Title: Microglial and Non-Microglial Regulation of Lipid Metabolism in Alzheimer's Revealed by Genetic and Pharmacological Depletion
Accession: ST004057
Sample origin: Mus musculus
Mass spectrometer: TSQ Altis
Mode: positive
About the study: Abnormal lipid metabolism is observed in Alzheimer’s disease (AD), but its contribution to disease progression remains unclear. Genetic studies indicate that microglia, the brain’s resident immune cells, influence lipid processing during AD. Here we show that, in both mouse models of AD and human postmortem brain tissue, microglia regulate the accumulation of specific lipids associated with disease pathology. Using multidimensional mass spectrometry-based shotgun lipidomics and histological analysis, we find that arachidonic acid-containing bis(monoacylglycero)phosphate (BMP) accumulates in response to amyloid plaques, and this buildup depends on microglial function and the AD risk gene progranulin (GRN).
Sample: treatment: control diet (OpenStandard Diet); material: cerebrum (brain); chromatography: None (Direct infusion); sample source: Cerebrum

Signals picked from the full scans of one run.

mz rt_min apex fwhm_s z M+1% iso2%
905.3 5.92 3.3e5 3 - - -
715.6 5.93 7.7e5 12 - - -
677.1 5.93 7.3e5 22 - - -
884.1 5.93 3.8e5 8 - - -
662.9 5.95 7.1e5 5 - - -
884.5 5.95 4.2e5 10 - - -
872.4 5.95 4.0e5 7 - - -
967.7 5.95 3.6e5 19 - - -
917.8 5.95 3.3e5 14 - - -
748.7 5.96 6.5e5 6 - - -
717.9 5.96 6.4e5 6 - - -
728.5 5.96 5.9e5 55 - - -
881.1 5.96 3.7e5 8 - - -
902.9 5.96 3.6e5 6 - - -
915.1 5.96 3.5e5 11 - - -
978.9 5.96 3.4e5 21 - - -
975.4 5.96 3.2e5 6 - - -
867.3 5.97 3.9e5 9 - - -
918.6 5.97 3.8e5 11 - - -
939.7 5.97 3.7e5 78 - - -
924.0 5.97 3.5e5 19 1 93 -
997.7 5.97 3.3e5 27 - - -
934.7 5.97 3.3e5 30 - - -
908.2 5.97 3.2e5 15 - - -
635.0 5.99 1.1e6 4 - - -
689.4 5.99 9.0e5 23 1 47 -
711.0 5.99 7.9e5 10 - - -
650.8 5.99 6.7e5 12 - - -
666.8 5.99 5.7e5 11 - - -
875.2 5.99 4.3e5 3 - - -
872.0 5.99 4.2e5 18 - - -
886.9 5.99 3.9e5 25 - - -
957.8 5.99 3.4e5 46 - - -
724.5 6.00 9.2e5 9 - - -
719.8 6.00 4.6e5 9 - - -
926.6 6.01 4.7e5 369 - - -
917.3 6.01 3.6e5 22 - - -
665.0 6.03 5.5e5 10 - - -
845.1 6.03 4.0e5 6 - - -
930.0 6.03 3.7e5 59 - - -
961.6 6.04 3.3e5 39 - - -
870.1 6.04 3.2e5 4 - - -
885.4 6.05 4.4e5 7 - - -
902.6 6.05 3.8e5 25 - - -
960.7 6.05 3.2e5 66 - - -
846.9 6.07 5.2e5 6 - - -
844.5 6.07 5.1e5 28 - - -
913.6 6.07 5.1e5 17 - - -
868.6 6.07 4.1e5 26 - - -
862.2 6.07 4.0e5 14 - - -
940.6 6.07 3.9e5 35 - - -
894.1 6.07 3.6e5 27 - - -
901.0 6.07 3.5e5 14 - - -
954.0 6.07 3.4e5 17 1 95 -
971.5 6.07 3.3e5 18 - - -
945.2 6.07 3.3e5 11 - - -
911.1 6.07 3.3e5 14 - - -
927.9 6.07 3.3e5 14 1 88 -
973.3 6.07 3.2e5 18 - - -
857.6 6.08 5.2e5 30 - - -
884.6 6.08 4.6e5 7 - - -
977.0 6.08 3.4e5 49 1 95 -
962.6 6.08 3.4e5 11 - - -
926.8 6.08 3.2e5 10 - - -
689.5 6.09 9.3e5 21 - - -
712.8 6.09 4.3e5 6 - - -
664.7 6.09 4.1e5 8 - - -
851.9 6.09 4.0e5 10 - - -
949.5 6.09 3.6e5 12 - - -
942.8 6.09 3.5e5 34 - - -
933.7 6.09 3.1e5 8 - - -
707.6 6.11 7.2e5 11 - - -
921.4 6.11 4.4e5 11 1 70 -
883.4 6.11 3.8e5 11 - - -
910.6 6.11 3.5e5 37 - - -
907.1 6.11 3.2e5 3 - - -
876.6 6.12 4.6e5 69 - - -
860.1 6.12 4.2e5 26 - - -
831.3 6.15 5.4e5 14 - - -
865.7 6.15 4.7e5 56 - - -
867.9 6.15 3.3e5 4 - - -
705.5 6.16 7.1e5 35 - - -
844.1 6.16 4.4e5 11 - - -
749.8 6.16 4.1e5 6 - - -
871.7 6.16 3.7e5 9 - - -
709.8 6.17 7.6e5 4 - - -
745.1 6.17 4.5e5 9 - - -
865.3 6.17 4.3e5 7 - - -
905.0 6.17 3.6e5 21 - - -
941.9 6.17 3.5e5 30 - - -
983.2 6.17 3.2e5 6 - - -
687.1 6.19 5.4e5 7 - - -
983.8 6.19 3.1e5 22 - - -
854.9 6.20 4.4e5 10 - - -
889.6 6.20 4.2e5 323 - - -
911.6 6.20 4.0e5 8 - - -
922.8 6.20 3.4e5 20 - - -
980.7 6.20 3.3e5 65 - - -
955.5 6.20 3.1e5 46 - - -
864.2 6.21 4.4e5 13 - - -
